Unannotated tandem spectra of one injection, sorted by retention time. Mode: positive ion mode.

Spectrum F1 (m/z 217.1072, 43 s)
dominant [>30%]: 155.0109 / 173.0422 / 199.0586 | intermediate [10-30%]: 111.0568 / 129.0045 / 157.1589 | minor [<10%]: 95.0960 / 155.9721 / 161.0354 / 174.9648 / 176.0293 / 181.8472 / 200.0155

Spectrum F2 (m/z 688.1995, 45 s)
dominant [>30%]: 430.3051 / 431.2290 / 432.1884 / 433.1573 | intermediate [10-30%]: 281.3494 / 355.0816 / 356.2079 / 357.1951 / 359.1695 / 429.3379 / 533.4337 / 669.6833 / 670.4801 | minor [<10%]: 221.0464 / 306.9236 / 341.2944 / 342.0721 / 345.1518 / 358.1198 / 373.3219 / 653.3983 / 671.3073

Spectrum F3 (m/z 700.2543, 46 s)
dominant [>30%]: 220.9852 / 295.0623 / 369.1030 / 371.1545 / 445.1869 / 683.1566 | intermediate [10-30%]: 206.9172 / 208.9850 / 222.0477 / 223.1813 / 226.0858 / 240.2655 / 296.1152 / 297.0835 / 298.8574 / 370.1916 / 637.2853 / 656.6440 | minor [<10%]: 241.0256 / 312.9725 / 442.3427 / 613.9429

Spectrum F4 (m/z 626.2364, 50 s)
dominant [>30%]: 221.0408 / 295.1172 / 371.1965 / 609.3701 | intermediate [10-30%]: 222.1518 / 222.9861 / 233.0313 / 296.1149 / 297.0683 / 369.1465 / 370.1483 / 444.4071 / 517.3137 / 593.1710 / 608.5253 | minor [<10%]: 208.1851 / 226.9912 / 443.3883 / 583.0580 / 591.0307 / 606.9595 / 617.6296

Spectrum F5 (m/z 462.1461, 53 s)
dominant [>30%]: 445.1667 | intermediate [10-30%]: 444.1576 | minor [<10%]: 163.0647 / 403.0208 / 418.8500

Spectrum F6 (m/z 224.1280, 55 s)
dominant [>30%]: 164.9500 / 206.1880 / 207.2560 | intermediate [10-30%]: 137.1367 / 139.0556 / 208.0306 / 209.0714 | minor [<10%]: 63.0408 / 106.1364 / 109.0182 / 110.1378 / 126.1415 / 177.1376 / 178.2029 / 180.9825 / 196.8979 / 210.1001

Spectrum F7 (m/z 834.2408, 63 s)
dominant [>30%]: 355.0509 / 356.1932 / 357.0418 / 747.7010 | intermediate [10-30%]: 281.1002 / 282.9860 / 301.2730 / 341.1046 / 414.9717 / 431.1606 / 503.2015 / 505.1498 / 746.7704 / 815.8030 / 817.0898 | minor [<10%]: 282.1781 / 296.1841 / 429.3250 / 430.1721 / 550.4289 / 649.5237 / 796.1667

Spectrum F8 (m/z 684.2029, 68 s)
dominant [>30%]: 221.0843 / 341.0173 / 355.0697 / 359.0283 / 429.0880 | intermediate [10-30%]: 149.0448 / 225.0427 / 239.0949 / 281.0510 / 285.0094 / 299.0617 / 400.9843 | minor [<10%]: 147.0656 / 207.0325 / 223.0630 / 266.9990 / 418.9942 / 475.0025

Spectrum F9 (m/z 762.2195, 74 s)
dominant [>30%]: 266.9930 / 281.0273 / 282.1287 / 283.0278 / 284.2074 / 343.0607 / 357.1917 / 431.1910 / 433.2379 / 504.2318 / 505.2789 / 506.3066 / 507.3223 / 577.7222 / 745.1125 | intermediate [10-30%]: 298.9841 / 300.1684 / 301.2618 / 342.1100 / 343.9173 / 355.1877 / 718.8680

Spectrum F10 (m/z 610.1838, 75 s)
dominant [>30%]: 355.0701 | intermediate [10-30%]: 149.0449 / 221.0845 / 266.9992 / 281.0513 / 285.0096 / 299.0615 / 400.9849 | minor [<10%]: 239.0955 / 415.0367 / 418.9951

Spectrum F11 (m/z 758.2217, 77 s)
dominant [>30%]: 149.0448 / 221.0842 / 281.0511 / 299.0618 / 341.0175 / 355.0700 / 359.0284 / 415.0367 / 429.0876 | intermediate [10-30%]: 147.0656 / 225.0430 / 239.0954 / 503.1073 | minor [<10%]: 167.0558 / 207.0313 / 285.0090 / 295.1019 / 326.9654 / 344.9767 / 474.9995

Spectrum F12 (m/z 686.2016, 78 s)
dominant [>30%]: 149.0448 / 221.0843 / 225.0428 / 341.0171 / 342.0180 / 343.0148 / 355.0692 / 356.0707 / 357.0678 / 359.0282 / 360.0291 / 361.0258 / 431.0880 | intermediate [10-30%]: 147.0658 / 222.0854 / 223.0806 / 239.0952 / 281.0501 / 283.0493 / 285.0097 / 299.0611 / 402.9825

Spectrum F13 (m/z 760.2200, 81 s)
dominant [>30%]: 281.0044 / 283.0469 / 431.1791 / 503.0941 / 504.1461 / 505.1523 | intermediate [10-30%]: 281.9758 / 341.0518 / 355.0845 / 429.0649 / 430.1641 | minor [<10%]: 221.0670 / 299.0101 / 300.2775 / 301.0286 / 342.0619 / 357.0743 / 417.1170 / 743.0824

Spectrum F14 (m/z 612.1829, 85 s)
dominant [>30%]: 221.0842 / 355.0701 / 356.0710 / 357.0673 | intermediate [10-30%]: 149.0447 / 223.0796 / 239.0936 / 281.0509 / 283.0477 / 285.0096 / 287.0059 / 402.9815 / 417.0354 | minor [<10%]: 147.0657 / 222.0853 / 266.9985 / 268.9971 / 282.0536 / 286.0109 / 299.0615 / 301.0565 / 401.9864

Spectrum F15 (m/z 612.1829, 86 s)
dominant [>30%]: 355.0413 / 356.0784 / 357.0479 | intermediate [10-30%]: 595.1243 | minor [<10%]: 221.0782 / 373.0627 / 579.2988

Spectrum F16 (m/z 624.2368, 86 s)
dominant [>30%]: 149.0449 / 221.0842 / 225.0429 / 239.0952 / 295.1029 | intermediate [10-30%]: 147.0659 / 207.0325 / 281.0503 / 299.0619 / 369.1203 | minor [<10%]: 163.1707 / 209.0080 / 340.8227 / 355.0681

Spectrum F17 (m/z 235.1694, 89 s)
dominant [>30%]: 129.0163 / 175.1898 / 217.2390 | intermediate [10-30%]: 71.0733 / 109.1037 / 123.0077 / 137.9771 / 167.9365 / 219.2572 / 221.2418 | minor [<10%]: 125.0349 / 179.9169 / 193.0878 / 207.2101

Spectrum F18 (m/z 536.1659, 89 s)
dominant [>30%]: 149.0448 / 281.0513 / 299.0619 / 415.0368 | intermediate [10-30%]: 147.0653 / 221.0835 / 341.0191 / 344.9755 / 359.0298 | minor [<10%]: 167.0561 / 223.0643 / 234.7624 / 239.0950 / 323.6823 / 326.9675

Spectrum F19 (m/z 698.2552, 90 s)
dominant [>30%]: 149.0448 / 221.0842 / 225.0429 / 239.0954 / 281.0511 / 299.0617 | intermediate [10-30%]: 147.0656 / 207.0318 / 295.1023 | minor [<10%]: 189.8368 / 260.2500 / 296.1612 / 373.2699 / 380.2354 / 539.2357 / 605.9778

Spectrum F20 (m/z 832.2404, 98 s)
dominant [>30%]: 355.0765 | intermediate [10-30%]: 281.0928 / 503.2252 | minor [<10%]: 207.0696 / 266.9962 / 429.1774 / 745.6227

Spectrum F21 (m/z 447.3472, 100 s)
dominant [>30%]: 141.0969 / 289.2413 / 307.1472 / 429.0647 / 431.0261 | intermediate [10-30%]: 85.0517 / 288.1730 / 385.4644 / 432.1711 | minor [<10%]: 99.0914 / 139.9710 / 148.9919 / 327.2208 / 328.9304 / 343.0534 / 344.0120 / 362.0372 / 370.7561 / 386.9334 / 438.7610

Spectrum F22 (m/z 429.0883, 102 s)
dominant [>30%]: 318.9420 / 341.0902 | intermediate [10-30%]: 342.1487 / 359.1347 | minor [<10%]: 208.9886 / 369.1746 / 387.0822 / 411.3797

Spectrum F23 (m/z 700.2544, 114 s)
dominant [>30%]: 220.9850 / 297.0716 / 369.1377 / 370.2018 / 371.1028 / 683.2671 | intermediate [10-30%]: 222.0624 / 223.0666 / 281.1568 / 295.0378 / 296.1045 / 445.1647 | minor [<10%]: 206.9432 / 208.1941 / 238.9134 / 239.9927 / 519.1731 / 536.8043 / 565.6859 / 636.8559 / 655.5026 / 667.4199

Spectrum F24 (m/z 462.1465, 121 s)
dominant [>30%]: 445.2187 | intermediate [10-30%]: 444.3823 | minor [<10%]: 328.9076 / 417.7982 / 446.0440

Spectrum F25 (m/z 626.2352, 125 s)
dominant [>30%]: 221.0996 / 297.1887 / 371.1629 / 609.1207 | intermediate [10-30%]: 223.0308 / 295.1603 / 369.2238 / 445.1563 / 519.2518 / 581.2792 | minor [<10%]: 207.0240 / 226.1476 / 238.9131 / 281.9419 / 296.0959 / 355.1454 / 370.0485 / 566.0240 / 582.8766 / 604.4256 / 607.8627 / 618.0572

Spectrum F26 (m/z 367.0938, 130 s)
dominant [>30%]: 308.9785 / 340.0851 / 349.1581 | intermediate [10-30%]: 175.0325 / 225.2553 / 306.9683 / 325.0623 / 350.3738 | minor [<10%]: 111.0225 / 150.1390 / 152.9235 / 164.9569 / 221.1186 / 226.9331 / 273.2774 / 281.0881 / 289.2865 / 291.2843 / 304.7893 / 323.9900 / 331.2932 / 341.1009

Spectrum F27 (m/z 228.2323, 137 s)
dominant [>30%]: 102.1422 / 165.9061 / 192.2190 / 210.2280 / 211.1769 | intermediate [10-30%]: 85.0836 / 88.0843 / 111.1059 / 138.0967 / 143.0451 / 151.1749 / 156.9954 / 187.9999 | minor [<10%]: 85.9452 / 127.8892 / 172.1662

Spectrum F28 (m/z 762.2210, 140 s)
dominant [>30%]: 280.9886 / 282.0831 / 283.0421 / 300.1392 / 430.0797 / 431.1351 / 432.2319 / 433.0370 / 504.4133 / 505.2066 / 506.1390 / 507.1713 / 577.6492 | intermediate [10-30%]: 267.9908 / 284.9791 / 342.0545 / 343.9978 / 357.1421 / 359.0115 / 677.3098 / 680.8150 / 719.0979

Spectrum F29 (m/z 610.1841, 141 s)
dominant [>30%]: 355.0699 | intermediate [10-30%]: 149.0448 / 221.0844 / 239.0951 / 266.9989 / 281.0512 / 285.0097 / 299.0615 / 400.9846 | minor [<10%]: 415.0364 / 418.9951

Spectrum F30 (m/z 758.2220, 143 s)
dominant [>30%]: 149.0446 / 221.0841 / 281.0509 / 299.0615 / 341.0172 / 355.0702 / 359.0287 / 415.0364 / 429.0888 | intermediate [10-30%]: 147.0657 / 225.0432 / 239.0949 / 503.1063 | minor [<10%]: 167.0551 / 207.0309 / 285.0091 / 295.1006 / 326.9645 / 344.9744 / 400.9848 / 475.0038

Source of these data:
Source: Homo sapiens
MS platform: LTQ Orbitrap Velos
Material: Calu-3 2B4 cells
Time: 12 hours
Method: lipidomics, positive mode
Treatment: MERS-CoV delta16 mutant infection
Project: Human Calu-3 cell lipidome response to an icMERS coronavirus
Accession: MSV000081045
